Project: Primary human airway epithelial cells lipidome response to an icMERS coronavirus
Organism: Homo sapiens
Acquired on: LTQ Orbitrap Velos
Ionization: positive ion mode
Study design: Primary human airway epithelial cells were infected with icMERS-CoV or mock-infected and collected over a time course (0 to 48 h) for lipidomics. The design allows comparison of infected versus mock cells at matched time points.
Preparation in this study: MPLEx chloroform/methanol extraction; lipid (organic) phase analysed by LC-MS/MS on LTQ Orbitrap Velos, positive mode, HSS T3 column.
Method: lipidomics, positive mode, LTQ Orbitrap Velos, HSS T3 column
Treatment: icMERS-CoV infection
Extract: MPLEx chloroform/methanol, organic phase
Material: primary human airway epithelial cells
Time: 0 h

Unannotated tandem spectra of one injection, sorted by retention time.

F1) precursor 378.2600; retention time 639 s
360.3280/100
294.3047/23
361.3452/20
337.2392/10
304.2956/8
336.2959/8
343.3294/8
320.7067/7
334.2894/6
285.1961/6

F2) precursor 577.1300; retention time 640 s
559.4063/100
517.2460/62
376.3255/29
533.5632/19
560.2932/18
568.7294/16
541.4512/16
184.2061/14
174.1587/14
558.3317/13

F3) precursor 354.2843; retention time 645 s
103.0923/100
175.0598/59
337.2698/35
336.3636/9

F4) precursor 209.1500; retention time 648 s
191.1518/100
167.1771/26
149.0522/26
163.1598/12
151.1386/9
115.1325/8
137.1280/7
123.1438/7
152.1856/6
135.1319/5

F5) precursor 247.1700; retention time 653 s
229.1092/100
191.0934/91
189.1357/44
219.1311/24
201.1895/13
149.0852/11
163.0322/10
175.0964/10
177.0830/9
135.0896/8

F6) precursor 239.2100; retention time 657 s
221.2200/100
222.1645/28
182.1992/22
124.0979/12
196.2285/12
167.1550/8
166.1938/7
181.1611/6
125.1505/6
193.2172/5

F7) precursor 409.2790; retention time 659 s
391.2473/100
392.2455/37
349.1573/19
373.3036/12
374.3016/8
381.3665/7
363.2860/7
140.1384/6
307.2149/6
364.2933/6

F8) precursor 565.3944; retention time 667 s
392.2878/100
547.4676/59
174.1389/29
156.1009/16
392.9356/5

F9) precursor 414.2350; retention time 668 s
397.2700/100
396.3687/90
356.3109/34
395.2542/21
379.4109/18
337.3462/17
354.2628/10
255.3040/10
351.1789/9
373.3170/9

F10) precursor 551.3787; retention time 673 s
392.3180/100
533.4294/39
160.1125/13
142.0839/7
393.1551/3
534.2396/2

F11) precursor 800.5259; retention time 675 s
782.9135/100
747.5829/53
791.7328/34
757.5592/33
738.5781/26
772.5962/23
756.4458/23
764.8929/20
715.0411/18
737.4449/18

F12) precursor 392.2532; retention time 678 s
309.1992/100
375.2458/52
308.1960/36
207.1118/3
208.1153/2
374.2442/2

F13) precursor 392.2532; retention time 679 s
375.3005/100
374.3628/92
308.2638/14
309.2807/12
375.9380/7

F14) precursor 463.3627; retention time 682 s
376.2969/100
445.2385/65
446.1405/54
405.4943/20
403.2517/17
417.3687/10
427.3726/10
407.2795/7
428.4844/6
349.3878/6

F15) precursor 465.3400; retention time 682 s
308.1963/100
374.2427/37
392.2526/31
207.1131/4
149.0615/2

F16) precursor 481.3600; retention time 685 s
394.3328/100
393.2882/70
463.3398/30
392.3131/27
421.0856/13
423.4192/8
437.2271/5
464.2412/5
422.1938/5
445.1468/4

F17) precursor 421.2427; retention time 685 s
376.2586/100
291.1933/25
375.2504/11
155.0099/6
235.1188/3

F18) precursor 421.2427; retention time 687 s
319.2018/100
376.3114/23
337.2006/16
375.2936/8
320.1235/5
403.3150/5

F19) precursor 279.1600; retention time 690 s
205.0832/100
261.2083/42
149.0705/25
233.1924/9
222.2787/7
219.1967/6
223.2014/6
221.2527/5
123.1632/4
151.1552/3

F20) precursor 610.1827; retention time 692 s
355.0692/100
285.0089/29
221.0839/24
299.0609/22
239.0944/16
149.0445/16
281.0504/12
415.0352/9
418.9941/8
400.9837/8

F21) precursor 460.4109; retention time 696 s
348.3178/100
321.3258/28
140.1227/10
347.3280/7
442.4528/6
349.3042/5
443.3096/4
392.2705/3
405.2272/3
209.2001/2

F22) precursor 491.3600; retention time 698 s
392.2535/100
100.1120/48
308.1964/30
374.2431/25
116.1069/3

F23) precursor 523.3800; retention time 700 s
132.0714/100
505.1691/83
506.3259/18
465.3629/17
392.3340/17
421.3055/14
507.1796/11
463.2288/9
487.4279/6
393.3036/5

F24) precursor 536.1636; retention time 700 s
299.0612/100
281.0506/53
149.0446/48
415.0358/41
344.9758/24
167.0552/20
359.0278/17
223.0630/10
221.0840/9
144.1379/7

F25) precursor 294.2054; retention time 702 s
140.1430/100
276.2310/68
195.1867/48
149.0581/34
221.1177/28
238.1474/26
234.1472/24
276.2036/23
193.9892/20
184.9592/19

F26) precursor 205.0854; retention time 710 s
187.1608/100
149.1828/47
163.9851/41
147.0787/35
163.1039/22
177.2201/22
187.9667/15
144.1025/13
161.0955/12
145.0941/10

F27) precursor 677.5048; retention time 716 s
538.4318/100
565.5010/47
572.6337/25
474.4853/21
643.6229/17
645.6138/14
630.7174/12
659.3407/8
556.6036/7
617.4693/5

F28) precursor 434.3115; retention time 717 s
102.1275/100
350.2417/80
266.1855/78
376.2600/18
98.9839/15
308.1955/14
186.1815/6
313.9670/6
169.7938/5
147.0520/5

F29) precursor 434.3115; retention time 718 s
350.2551/100
416.2904/32
376.2520/20
102.0776/19
417.3528/12
332.2951/9
374.2289/9
399.3589/8
322.9748/7
321.1294/6

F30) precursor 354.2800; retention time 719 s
103.0683/100
175.1080/67
337.2319/37
336.2072/21
294.3545/4
318.3043/3
308.3794/3

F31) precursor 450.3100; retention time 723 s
392.2532/100
374.2429/24
308.1958/23
368.7931/6
396.0413/5
109.0762/5
380.2122/5
259.2774/5
379.2034/4
150.8259/4

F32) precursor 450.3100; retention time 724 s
392.2802/100
432.4043/20
433.3384/10
418.3721/5
390.2095/5
391.4316/5
365.0859/5
377.3668/5
415.4592/4
363.3864/4

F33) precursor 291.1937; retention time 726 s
273.1920/100
169.1675/21
274.1551/16
245.1922/16
207.1730/13
231.1555/11
235.2453/10
249.1767/9
190.2048/8
149.0459/7

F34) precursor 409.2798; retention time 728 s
391.3463/100
392.2384/32
349.2886/23
283.2733/19
363.4002/16
351.3087/14
215.2063/12
365.3434/11
373.4144/9
287.3610/9

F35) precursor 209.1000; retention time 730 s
131.0490/100
105.0335/16
191.0853/8
103.0541/8
181.1011/7
152.1069/5
191.1428/2
153.1274/2
149.0593/2
135.1167/2

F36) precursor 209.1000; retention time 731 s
191.0824/100
149.1066/31
167.1635/22
152.1814/20
151.1030/18
163.1958/11
123.1224/10
181.1188/8
95.0947/8
173.1807/7

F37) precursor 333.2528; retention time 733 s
315.2764/100
291.1706/23
287.2382/18
316.2214/16
211.2248/12
297.2466/9
275.2484/8
273.1153/7
149.1805/6
201.2428/5

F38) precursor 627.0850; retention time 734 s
567.1755/100
609.3430/28
541.0897/14
585.1927/13
568.1014/12
352.2533/10
569.5267/8
292.3249/8
529.3274/6
357.2750/6

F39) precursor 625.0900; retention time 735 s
565.0653/100
279.1335/95
583.0781/82
219.1121/47
523.0546/35
625.0875/28
292.1413/23
352.1630/21
206.1053/11
233.1031/11

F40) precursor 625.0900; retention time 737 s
565.1369/100
583.3009/24
352.2402/21
607.5710/13
539.0922/11
540.1913/6
551.3755/6
606.7864/6
439.3688/5
279.1451/5

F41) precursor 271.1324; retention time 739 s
253.2043/100
149.1082/32
229.2834/25
235.2055/25
211.1934/21
254.2888/20
215.2098/18
197.2393/14
240.2881/12
227.2041/11

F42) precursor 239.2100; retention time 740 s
221.1895/100
182.1313/26
222.1952/19
196.1891/11
138.0995/9
124.0591/9
125.0918/8
133.0976/7
139.1186/6
203.2586/6

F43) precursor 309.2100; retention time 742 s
253.1502/100
291.2997/62
221.1883/53
277.1776/48
263.2674/17
231.2847/11
115.0875/9
273.3262/7
249.2317/7
225.2117/6

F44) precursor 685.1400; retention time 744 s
627.1624/100
430.1260/46
429.1478/21
355.0876/9
341.0840/9
356.1243/8
342.1487/6
667.6146/6
565.7198/5
666.8637/5

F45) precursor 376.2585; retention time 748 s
376.2556/100
358.3348/28
293.2322/21
359.2534/11
341.2212/10
209.0714/3
334.3194/3
294.0881/3
302.2852/2
300.8647/2

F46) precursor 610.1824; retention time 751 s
355.0694/100
285.0090/29
221.0840/24
299.0612/20
239.0945/18
149.0445/16
281.0506/12
415.0353/10
400.9838/9
418.9947/9

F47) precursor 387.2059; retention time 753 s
369.2224/100
331.2335/96
370.3234/60
327.1147/19
351.4131/18
341.3133/11
352.3081/11
328.1495/11
329.1349/11
297.1828/10

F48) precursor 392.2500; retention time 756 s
308.1964/100
374.2430/52
392.2532/51
307.1844/5
207.1123/2
290.1845/2

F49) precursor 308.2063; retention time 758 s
290.2929/100
207.1432/69
224.2820/28
248.1821/26
291.1244/18
236.2219/16
221.1855/13
225.2831/12
235.1534/11
273.1603/10

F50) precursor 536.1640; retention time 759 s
299.0611/100
281.0506/53
149.0446/46
415.0358/42
344.9758/21
167.0551/18
359.0276/15
223.0632/9
221.0840/9
239.0944/7

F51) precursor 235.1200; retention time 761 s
217.1877/100
179.0527/15
178.1437/14
193.1458/12
135.0909/12
138.1781/10
207.2241/10
175.2145/9
218.0116/9
149.1676/9

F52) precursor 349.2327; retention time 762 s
331.2178/100
149.0798/22
233.0808/18
247.1491/17
313.3568/16
332.2220/12
321.3624/12
303.2359/10
291.1835/10
289.1456/10

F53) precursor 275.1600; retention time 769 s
257.1814/100
258.2267/36
233.2083/31
229.1393/30
219.1656/28
215.2159/19
247.2511/18
239.2298/16
107.0987/12
153.0762/12

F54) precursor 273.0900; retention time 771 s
255.0705/100
256.0243/36
217.1562/20
215.2055/18
187.1263/15
227.2539/14
201.2074/9
135.0915/8
151.1091/8
175.0936/8

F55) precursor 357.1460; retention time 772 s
339.3554/100
245.2121/38
340.3131/26
297.2159/25
301.2708/19
311.3116/12
298.3690/10
217.1893/9
269.1950/7
255.2406/7

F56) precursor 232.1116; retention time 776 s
232.1117/100
175.1116/2
158.0807/1
214.1783/1
189.1269/1
174.1266/1
176.1151/1
161.0956/1
147.0807/1
128.1069/1

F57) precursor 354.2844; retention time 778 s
103.0607/100
175.1075/65
337.2475/44
336.1792/22

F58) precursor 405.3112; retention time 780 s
170.0868/100
169.0756/36
387.3033/33
388.3543/13
279.2359/8
304.2243/6
347.3000/6
361.2265/5
155.1273/5
330.3019/4

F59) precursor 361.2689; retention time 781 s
344.2350/100
326.2915/51
343.2773/32
141.1666/13
325.3285/8
301.2409/7
308.3373/7
123.0476/6
315.3176/6
186.1983/5

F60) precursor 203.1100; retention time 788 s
161.0692/100
143.0409/47
175.1057/46
185.1690/37
161.9578/13
192.8676/2
133.0563/2
184.0946/2

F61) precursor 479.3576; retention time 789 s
392.2937/100
461.2867/63
419.0649/20
421.3684/18
462.3116/12
443.4525/10
391.1055/7
433.3516/7
403.1637/7
463.0694/6

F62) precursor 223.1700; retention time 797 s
205.1336/100
207.0622/44
177.1220/38
165.1698/17
181.1251/15
140.1076/13
206.1938/9
153.0713/8
147.0362/8
167.1467/8

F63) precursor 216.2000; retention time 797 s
198.1848/100
140.1432/2
156.1024/2
175.0009/2
180.1753/2

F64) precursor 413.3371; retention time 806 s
395.2508/100
396.2860/54
353.2567/34
355.1218/19
255.1521/19
269.2465/18
377.2834/18
281.2217/16
357.3076/13
371.9126/13

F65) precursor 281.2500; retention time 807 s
263.2298/100
245.2247/22
207.1124/19
224.2714/12
169.0668/10
221.1299/10
123.1410/9
235.1828/9
181.2268/8
204.9396/8

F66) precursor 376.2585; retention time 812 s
358.2853/100
359.2301/76
292.2632/53
293.3001/43
302.2452/30
316.1568/22
341.2363/18
340.2894/15
367.2598/12
306.2749/10

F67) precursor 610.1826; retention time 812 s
355.0697/100
285.0092/29
221.0841/24
299.0613/22
239.0948/18
149.0447/16
281.0508/12
415.0354/10
400.9838/10
418.9940/9

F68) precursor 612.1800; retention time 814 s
357.0665/100
285.0088/88
287.0056/71
149.0446/63
221.0840/60
355.0687/57
301.0582/40
299.0613/36
356.0691/35
286.0092/33

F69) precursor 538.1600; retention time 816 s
521.2395/100
505.1814/43
520.5686/17
283.1082/10
281.0846/9
282.0687/5
519.5311/4
477.9291/4
479.0406/3

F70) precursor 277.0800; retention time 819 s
259.2873/100
203.1415/39
155.1412/26
165.1178/24
221.1368/24
151.0694/22
231.2874/16
235.2488/15
149.1735/15
191.2142/15

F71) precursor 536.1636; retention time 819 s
299.0609/100
281.0504/52
149.0445/47
415.0353/42
344.9757/22
167.0550/20
359.0273/14
221.0838/10
223.0628/9
341.0167/7

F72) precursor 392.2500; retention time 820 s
308.1965/100
392.2534/55
374.2426/51
170.1411/15
307.1840/10
171.1447/6
290.1820/4
306.1804/3
207.1120/2
169.1334/2

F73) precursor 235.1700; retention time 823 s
217.1818/100
165.1155/32
179.1720/30
118.1230/21
113.0326/20
189.1248/18
193.1488/16
151.0788/15
161.2070/10
137.1396/8

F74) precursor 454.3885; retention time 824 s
436.4129/100
401.3742/36
418.3983/27
437.4070/18
383.3188/10
394.2589/4
396.3167/3
395.2264/3
365.3392/2

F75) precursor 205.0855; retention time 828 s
149.1145/100
163.1924/93
188.1475/85
135.1259/66
164.0123/61
147.0637/17
123.1350/14
134.1713/14
161.1624/14
85.0489/8

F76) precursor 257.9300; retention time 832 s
173.0570/100
257.9310/96
201.1592/91
201.1258/78
187.0730/64
98.9754/54
187.1104/52
215.1033/46
135.0799/43
240.2342/38

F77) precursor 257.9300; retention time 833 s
241.1611/100
201.1697/78
173.1590/48
198.2488/44
239.2426/40
200.1660/32
215.1432/28
213.2659/20
174.0478/14
202.1028/14

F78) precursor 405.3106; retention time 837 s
170.1290/100
169.0963/23
387.2771/16
155.1478/3
388.2256/3
330.3042/2
369.2701/2
331.2841/2
347.2613/2
345.1461/2

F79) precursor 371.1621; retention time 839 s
371.1620/100
195.0357/31
315.1348/12
116.9679/7
268.2633/6
268.9489/2
310.9961/2
175.0153/1
159.0141/1
133.0866/1

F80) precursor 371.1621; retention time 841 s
315.1424/100
353.2787/65
259.2789/44
329.1902/35
355.0276/29
311.0532/24
325.3928/17
147.0958/11
241.2607/10
129.0912/10

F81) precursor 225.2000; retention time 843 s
207.2048/100
179.1711/17
182.1419/14
105.0665/13
208.1030/13
168.1172/10
183.0663/8
123.1632/8
137.1525/6
125.1636/5

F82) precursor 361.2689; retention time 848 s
344.2600/100
326.2797/94
343.2825/19
241.1533/4
325.2198/4
300.9663/3
327.1589/2

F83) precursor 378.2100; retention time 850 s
360.3604/100
361.3371/57
293.2043/14
252.2054/13
266.9017/11
294.3323/11
191.0595/11
211.2166/11
318.2934/10
113.0881/10

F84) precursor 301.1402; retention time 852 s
259.1663/100
241.1788/97
140.1513/85
273.2343/78
291.8478/73
259.9395/72
243.2669/69
149.0746/68
179.2040/66
193.1987/62

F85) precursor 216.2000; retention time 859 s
198.1848/100
140.1429/6
180.1739/6
156.1025/4
100.1123/2
112.0752/2

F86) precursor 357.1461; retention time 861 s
339.2385/100
297.2219/54
340.2476/49
315.3029/26
121.0378/25
283.1936/25
255.2532/24
245.1439/20
219.1057/16
301.1407/15

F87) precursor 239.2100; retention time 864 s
221.2078/100
182.1411/30
222.2215/22
124.0551/12
138.1081/12
139.0863/10
164.1784/8
167.2161/7
133.1144/6
203.2563/6

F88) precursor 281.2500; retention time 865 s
263.2120/100
245.2263/24
207.1138/19
235.2193/11
123.1068/10
264.2353/10
221.1534/9
223.1340/7
181.1696/7
206.1106/6

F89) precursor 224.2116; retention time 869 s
152.1569/100
138.1527/74
110.0917/52
206.2407/45
207.1474/23
164.1702/17
182.2074/17
166.1330/15
125.1249/12
113.1438/12

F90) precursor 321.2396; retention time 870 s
303.2376/100
203.1249/55
243.1694/41
119.0539/41
139.0833/16
275.2167/10
263.2300/9
219.1828/6
149.1783/5
157.1696/5

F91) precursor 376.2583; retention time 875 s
358.3372/100
359.3041/31
293.2920/15
341.2691/10
302.2173/9
271.8726/6
264.2023/6
318.0502/5
332.1656/5
294.1801/4

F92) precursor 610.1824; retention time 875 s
355.0695/100
285.0091/28
221.0842/25
299.0611/23
239.0945/16
149.0446/15
281.0505/11
415.0355/9
418.9943/8
400.9842/8

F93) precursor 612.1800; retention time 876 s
285.0090/100
357.0667/100
287.0057/75
149.0446/70
355.0690/66
221.0839/56
299.0608/51
239.0945/39
301.0587/38
286.0087/36

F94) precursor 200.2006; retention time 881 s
158.1151/100
140.1373/38
182.1468/35
159.0309/31
114.1082/7
116.0376/6
141.1532/5
129.1271/4
157.0006/3
164.1214/2

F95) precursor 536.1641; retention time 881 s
299.0610/100
281.0505/54
149.0446/45
415.0356/43
344.9755/21
167.0551/18
359.0277/16
223.0632/10
221.0839/9
341.0167/7

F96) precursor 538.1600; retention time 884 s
478.8648/100
419.8517/92
301.0579/75
299.0608/73
417.0338/65
149.0446/59
322.9143/45
281.0503/42
283.0475/41
300.0617/31

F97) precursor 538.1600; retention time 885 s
521.1547/100
505.1640/39
283.0388/11
519.9290/10
281.1141/9
478.0770/8
282.1084/4
522.0601/4
480.2713/4
479.0776/3

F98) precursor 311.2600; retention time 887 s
293.2638/100
275.3234/14
294.2789/10
253.2115/9
195.2445/7
251.2323/7
265.2901/6
279.2863/5
165.1750/5
268.2371/4

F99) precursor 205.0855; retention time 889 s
149.0022/100
187.1624/24
163.2126/15
135.1284/8
177.1577/7
163.9482/7
188.0955/4
107.0557/2

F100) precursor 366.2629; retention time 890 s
195.0987/100
319.2234/89
226.1046/46
335.2205/20
349.2728/16
298.2382/10
279.2297/8
348.2594/7
260.9938/6
